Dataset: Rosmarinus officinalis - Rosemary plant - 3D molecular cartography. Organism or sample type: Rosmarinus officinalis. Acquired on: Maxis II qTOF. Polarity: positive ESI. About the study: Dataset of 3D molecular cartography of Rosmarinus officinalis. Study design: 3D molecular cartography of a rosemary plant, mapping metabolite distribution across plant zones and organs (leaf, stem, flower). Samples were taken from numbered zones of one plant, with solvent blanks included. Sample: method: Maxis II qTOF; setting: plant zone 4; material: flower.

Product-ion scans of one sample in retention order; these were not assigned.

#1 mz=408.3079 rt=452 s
(406.2941 20)
(362.2959 17)
(266.1711 28)
(250.1774 100)
(236.1609 47)
(221.1729 22)
(220.1672 9)
(206.1540 10)
(178.1206 12)
(166.0826 13)
(164.1010 7)
(108.0410 7)
(94.0252 15)
(81.0200 17)

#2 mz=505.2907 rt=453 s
(505.2939 100)
(499.3070 2)
(459.2884 7)
(371.1745 5)
(355.1840 3)
(354.1919 5)
(353.1750 3)
(307.1651 17)

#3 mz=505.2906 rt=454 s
(505.2894 100)
(355.1797 4)
(354.1819 5)
(353.2117 5)
(353.1689 17)
(328.1940 5)
(309.1741 8)
(307.1605 6)

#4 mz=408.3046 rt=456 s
(266.1767 28)
(253.1684 15)
(250.1761 100)
(248.1607 17)
(236.1687 71)
(221.1735 20)
(220.2033 17)
(220.1578 17)
(206.1523 18)
(193.1058 16)
(178.1204 24)
(164.1073 17)
(94.0230 14)
(81.0191 46)

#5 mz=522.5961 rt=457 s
(522.6389 11)
(522.5917 100)

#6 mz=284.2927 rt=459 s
(284.2940 100)
(255.1370 12)
(224.1507 8)
(209.2283 5)
(187.0655 4)
(183.1599 9)
(165.0916 8)
(81.0674 12)

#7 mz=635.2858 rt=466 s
(635.2858 100)
(575.2696 31)
(548.2649 8)
(519.2348 7)
(491.1915 8)
(487.1943 7)
(475.2108 13)
(473.1982 9)
(459.2078 9)
(447.2255 18)
(446.2104 19)
(445.1994 15)
(433.1951 8)
(419.2184 10)

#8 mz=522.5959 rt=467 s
(522.5884 100)
(459.4035 22)
(393.5125 7)
(392.7912 17)

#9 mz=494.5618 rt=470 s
(492.7489 71)
(409.2909 15)
(321.9895 100)
(242.2862 67)

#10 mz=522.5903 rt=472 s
(522.5977 100)
(481.4773 15)
(317.7726 3)

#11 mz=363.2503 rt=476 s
(363.2465 100)
(247.2038 16)

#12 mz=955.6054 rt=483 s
(820.4865 10)
(590.9965 6)
(490.2986 12)
(489.3205 68)
(489.2896 85)
(405.7606 5)
(371.1789 15)
(354.1822 51)
(353.2353 11)
(353.1699 100)
(328.1878 11)
(307.2032 11)

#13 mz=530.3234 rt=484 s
(507.3047 4)
(490.3002 3)
(489.3636 5)
(489.2988 100)
(488.8748 2)
(375.0573 2)
(371.1792 8)
(354.1737 2)
(353.2216 5)
(353.1719 88)
(324.3814 3)
(313.1904 2)
(307.1642 23)
(216.2217 2)

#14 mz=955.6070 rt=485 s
(955.5971 20)
(819.4712 1)
(507.2986 4)
(490.2900 6)
(489.4320 4)
(489.2906 20)
(372.3893 10)
(362.0504 4)
(354.1723 15)
(353.1687 100)
(349.1587 2)
(309.1743 4)
(307.1990 3)
(307.1629 8)

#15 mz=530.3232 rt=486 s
(530.3271 1)
(489.2975 45)
(440.4824 1)
(371.1801 7)
(354.8451 1)
(354.1754 3)
(353.1716 100)
(309.1759 1)
(307.1667 17)
(254.0674 1)
(133.1302 1)

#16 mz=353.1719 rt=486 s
(351.3687 15)
(350.7281 91)
(337.1647 57)
(312.3248 94)
(307.1607 100)

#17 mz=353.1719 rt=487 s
(348.1939 43)
(309.1795 100)
(237.1313 57)

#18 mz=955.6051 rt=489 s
(537.3322 9)
(492.8600 15)
(489.3443 7)
(489.2951 62)
(424.2995 10)
(371.1821 14)
(354.1880 16)
(353.1719 100)
(335.2476 18)
(307.1669 33)
(304.9385 7)
(135.1172 6)

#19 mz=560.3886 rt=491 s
(560.3887 100)
(552.3193 11)
(275.7975 14)

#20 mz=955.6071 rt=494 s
(955.6050 14)
(490.2984 6)
(489.2931 32)
(372.1819 6)
(371.1782 10)
(355.1760 4)
(354.9849 5)
(354.1748 19)
(353.2230 2)
(353.1699 100)
(325.1758 4)
(307.8019 3)
(307.1562 13)
(178.9809 3)

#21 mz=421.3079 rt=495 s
(421.3077 73)
(325.2217 54)
(285.1836 100)
(267.1786 15)
(243.1345 31)
(225.1273 9)
(217.1223 17)
(213.8044 11)
(205.1212 16)
(203.1064 14)
(191.1029 40)
(169.0662 10)
(134.9114 10)
(95.0842 11)

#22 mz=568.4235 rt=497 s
(568.4263 100)
(476.3620 40)
(430.3197 8)
(277.1929 7)
(259.2044 8)
(222.1468 11)
(221.1311 9)
(209.1363 8)
(195.1173 12)
(194.1104 15)
(171.1160 10)
(161.1037 11)
(145.0998 14)
(119.0836 12)

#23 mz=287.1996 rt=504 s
(245.1558 100)
(217.1199 30)
(205.1224 83)
(200.2345 10)
(191.1304 26)
(183.1167 23)
(183.0790 22)
(173.0969 23)
(163.0723 52)
(149.0563 13)
(145.0881 22)
(135.1104 28)
(128.0645 25)
(111.1158 21)

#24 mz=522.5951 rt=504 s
(522.5989 100)
(519.2753 3)

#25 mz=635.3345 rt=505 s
(635.3322 100)
(623.1895 2)
(591.3441 6)
(351.1570 6)
(323.1543 8)
(308.1655 13)
(307.6667 3)
(307.1655 37)
(306.1549 15)
(305.1524 14)

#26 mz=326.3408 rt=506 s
(326.3363 69)
(285.2985 100)
(284.2979 4)
(167.1464 16)

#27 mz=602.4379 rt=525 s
(602.4305 100)
(490.3040 24)
(378.1923 12)

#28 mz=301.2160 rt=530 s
(301.2187 57)
(259.1632 4)
(245.1591 13)
(231.1376 35)
(229.1216 4)
(219.1409 39)
(205.1221 100)
(201.0850 4)
(189.0938 4)
(183.0796 7)
(181.0699 8)
(164.0816 4)
(157.0652 6)
(148.0473 6)

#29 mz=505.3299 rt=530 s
(505.3360 11)
(370.1990 10)
(369.2472 10)
(369.2021 100)
(323.2438 10)
(323.2059 19)

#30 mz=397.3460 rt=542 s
(397.3471 100)
(327.3018 5)
(313.2530 8)
(299.2374 5)
(231.1840 6)
(230.0157 7)
(217.1664 9)
(211.1474 6)
(187.1494 5)
(137.0931 8)
(123.0767 6)
(111.1177 5)
(109.0651 11)
(97.0679 30)

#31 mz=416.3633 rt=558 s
(416.3646 100)
(191.0971 5)
(180.9305 19)
(177.0845 19)
(151.0773 16)
(150.0601 6)
(138.0561 5)

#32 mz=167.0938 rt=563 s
(150.0576 100)
(149.0778 57)
(126.0787 66)
(125.1096 88)
(125.0918 45)
(125.0718 100)
(124.0822 53)

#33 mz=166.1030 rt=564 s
(140.1872 3)
(125.0693 6)
(124.0870 100)
(108.0665 4)
(108.0479 5)
(89.0983 9)
(84.0415 11)

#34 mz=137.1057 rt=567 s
(137.1072 100)
(96.0480 11)
(91.0492 8)

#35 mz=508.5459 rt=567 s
(508.5386 100)
(504.2552 2)
(341.1194 7)

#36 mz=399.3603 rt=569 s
(399.3560 100)
(397.2906 23)
(201.1606 22)
(190.8992 22)
(149.1288 26)
(109.0651 22)
(97.0639 7)
(85.1024 21)

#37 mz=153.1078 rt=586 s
(135.0871 12)
(120.9664 61)
(112.1174 59)
(112.0963 100)
(112.0395 54)
(97.0737 72)

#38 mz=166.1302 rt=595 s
(148.0735 15)
(147.9506 6)
(125.0760 16)
(124.0855 100)
(94.0668 9)
(84.0471 7)

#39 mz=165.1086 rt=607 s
(148.1117 24)
(148.0895 62)
(125.0680 26)
(124.0884 100)

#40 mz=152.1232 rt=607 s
(110.0729 100)

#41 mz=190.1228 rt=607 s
(173.1093 100)
(120.9691 34)

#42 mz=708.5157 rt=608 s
(708.5167 100)
(664.4548 19)
(663.4575 98)
(607.3965 25)
(552.3493 6)
(551.3295 34)
(541.6902 4)
(496.2747 12)
(495.2672 64)
(439.2038 41)
(384.1341 4)
(383.1410 25)
(328.0764 7)
(327.0911 11)

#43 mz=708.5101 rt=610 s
(708.5113 78)
(664.4501 21)
(664.3660 2)
(663.6083 3)
(663.4495 100)
(607.3852 46)
(552.3268 9)
(551.3196 49)
(496.2776 10)
(495.2631 38)
(439.2006 31)
(383.1409 19)
(363.1770 3)
(327.0798 18)

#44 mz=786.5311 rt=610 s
(664.4647 31)
(663.4424 56)
(609.8497 5)
(608.3533 5)
(495.2613 62)
(440.1977 10)
(439.2098 26)
(327.0708 12)
(126.0963 3)
(125.0871 8)
(124.0852 100)

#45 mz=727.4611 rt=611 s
(694.4604 3)
(692.7484 6)
(687.7187 8)
(687.4372 11)
(686.5254 13)
(686.4363 100)

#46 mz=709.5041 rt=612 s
(709.5146 100)
(665.4427 52)
(664.4586 89)
(608.3904 20)
(552.3911 16)
(552.3146 33)
(551.3310 17)
(496.2527 41)
(495.2624 61)
(440.2023 35)
(383.1335 52)
(327.0574 28)
(252.0420 17)
(251.0551 20)

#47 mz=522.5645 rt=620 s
(270.3100 79)
(270.2803 100)

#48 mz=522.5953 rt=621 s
(522.6019 100)
(385.8540 7)
(270.3103 7)

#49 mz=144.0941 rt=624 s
(132.0897 7)
(121.9484 100)
(114.9387 24)
(103.9474 21)
